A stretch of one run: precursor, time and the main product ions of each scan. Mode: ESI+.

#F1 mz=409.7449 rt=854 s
# mz  Height
189.020  30
190.046  25
269.148  22
283.162  54
284.100  29
285.125  100
339.207  53
391.201  86
391.391  22
392.174  33

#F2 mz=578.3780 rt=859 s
# mz  Height
264.261  7
280.273  21
282.295  6
310.238  17
322.247  20
326.237  18
530.508  5
560.506  100
561.426  30
562.448  12

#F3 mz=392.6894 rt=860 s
# mz  Height
113.075  11
149.014  100
166.993  20
259.854  5
260.927  8
268.141  12
269.113  8
279.060  38
280.034  8
281.126  13

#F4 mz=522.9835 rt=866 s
# mz  Height
270.307  69
271.337  13
296.320  5
298.355  100

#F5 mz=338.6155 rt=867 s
# mz  Height
121.123  8
135.137  16
149.090  12
177.088  9
233.141  14
254.186  7
303.293  100
304.316  17
321.259  77
322.221  11

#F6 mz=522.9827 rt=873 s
# mz  Height
151.092  10
225.145  6
270.319  76
271.295  13
298.343  100
419.269  5
478.195  5
504.307  6
505.257  5
506.429  5

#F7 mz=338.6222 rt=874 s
# mz  Height
135.072  11
137.100  8
149.145  13
163.114  18
177.109  9
191.164  9
296.286  10
303.257  93
304.305  14
321.289  100

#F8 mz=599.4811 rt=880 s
# mz  Height
314.207  15
315.214  11
321.250  7
371.305  9
432.311  11
562.495  8
564.457  8
579.440  7
580.410  7
582.433  100

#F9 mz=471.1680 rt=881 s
# mz  Height
172.114  100
173.093  5
285.945  17
286.125  5
287.776  10
288.134  4
294.085  7
317.167  7
395.035  6
469.381  45

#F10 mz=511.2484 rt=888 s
# mz  Height
197.095  13
255.114  100
256.115  15
321.247  12
347.784  16
348.218  43
349.174  16
391.317  12
407.298  87
408.315  20

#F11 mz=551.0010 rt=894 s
# mz  Height
280.297  20
298.313  84
299.332  18
326.248  13
465.225  8
514.431  22
532.363  15
533.246  31
534.370  25
535.381  100

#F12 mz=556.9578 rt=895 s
# mz  Height
283.324  3
298.362  4
310.209  3
311.243  10
511.279  5
537.497  56
538.454  17
540.380  3
555.203  100

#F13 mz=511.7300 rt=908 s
# mz  Height
255.110  62
327.181  57
352.085  61
443.293  54
467.301  77
477.295  100
492.348  64
494.503  53
495.144  51
496.340  55

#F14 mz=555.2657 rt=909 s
# mz  Height
264.326  7
298.280  12
299.280  7
310.236  18
311.320  9
327.193  8
511.269  5
536.512  100
537.501  43
538.433  5

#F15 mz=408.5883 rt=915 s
# mz  Height
226.155  30
268.143  40
322.231  18
350.234  100
351.257  35
364.324  32
366.277  76
367.293  31
380.261  38
390.325  42

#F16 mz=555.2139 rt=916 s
# mz  Height
264.253  9
281.258  7
298.245  14
299.280  6
310.246  17
311.281  6
327.283  7
536.477  100
537.455  33
538.562  8

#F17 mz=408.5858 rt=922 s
# mz  Height
226.084  23
240.153  26
268.117  32
350.245  84
351.270  24
364.252  33
366.302  100
367.344  32
380.244  36
390.313  38

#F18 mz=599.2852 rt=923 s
# mz  Height
319.345  72
355.196  52
511.146  44
537.233  60
537.482  50
555.208  100
556.178  41
565.407  46
580.427  66
581.446  59

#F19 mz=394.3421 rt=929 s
# mz  Height
134.091  25
199.105  8
211.119  9
251.227  6
267.166  18
268.174  100
269.167  40
270.170  7
323.199  15
335.215  12

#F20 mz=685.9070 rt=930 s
# mz  Height
213.022  12
405.255  23
464.178  15
511.222  25
515.330  100
575.303  11
599.327  27
600.178  16
613.459  25
668.616  18

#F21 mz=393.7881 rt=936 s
# mz  Height
199.108  10
211.112  8
251.142  6
267.143  17
268.127  100
269.139  31
270.151  5
283.172  4
335.254  11
336.218  3

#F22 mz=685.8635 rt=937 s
# mz  Height
429.300  52
515.401  49
543.303  59
555.241  61
599.089  72
599.295  100
600.211  48
643.300  82
666.423  57
673.084  52

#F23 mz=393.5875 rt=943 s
# mz  Height
199.108  8
211.119  9
241.181  5
251.145  11
267.154  23
268.143  100
269.141  39
270.163  6
309.248  5
335.248  11

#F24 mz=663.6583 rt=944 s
# mz  Height
495.222  30
496.238  19
497.311  5
551.309  93
552.311  40
553.332  3
607.323  100
608.314  29
609.395  3

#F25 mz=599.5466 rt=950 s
# mz  Height
317.182  39
349.163  96
467.196  34
537.246  36
538.430  34
539.289  37
551.450  33
555.176  100
556.226  47
580.429  92

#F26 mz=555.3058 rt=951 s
# mz  Height
264.260  7
298.273  12
299.254  6
310.290  20
327.311  10
408.038  6
511.299  9
536.478  100
537.484  51
538.473  12

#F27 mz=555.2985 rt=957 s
# mz  Height
264.309  7
282.219  6
298.285  12
310.153  8
327.186  7
408.028  7
511.130  8
536.477  100
537.519  35
538.389  7

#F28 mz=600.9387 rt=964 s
# mz  Height
349.134  11
599.251  100

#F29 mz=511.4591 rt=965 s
# mz  Height
283.148  97
327.094  89
343.146  33
436.249  34
444.433  34
449.150  39
467.218  100
493.397  48
495.138  34
509.234  53

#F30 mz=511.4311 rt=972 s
# mz  Height
283.075  88
287.239  34
327.104  56
328.152  35
423.120  38
467.302  100
492.343  73
493.451  68
494.379  37
495.324  39

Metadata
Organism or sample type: Fungi
Acquired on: amaZon X
Preparation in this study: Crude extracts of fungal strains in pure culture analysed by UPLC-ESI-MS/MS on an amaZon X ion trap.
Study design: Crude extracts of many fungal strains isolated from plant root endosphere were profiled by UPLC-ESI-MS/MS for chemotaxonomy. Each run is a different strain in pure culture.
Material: crude extract of pure fungal culture
Setting: root endosphere isolate
Method: UPLC-ESI-MS/MS, amaZon X
Dataset: Metabolomics-based chemotaxonomy of root endophytic fungi - UPLC-ESI-MS/MS dataset
MassIVE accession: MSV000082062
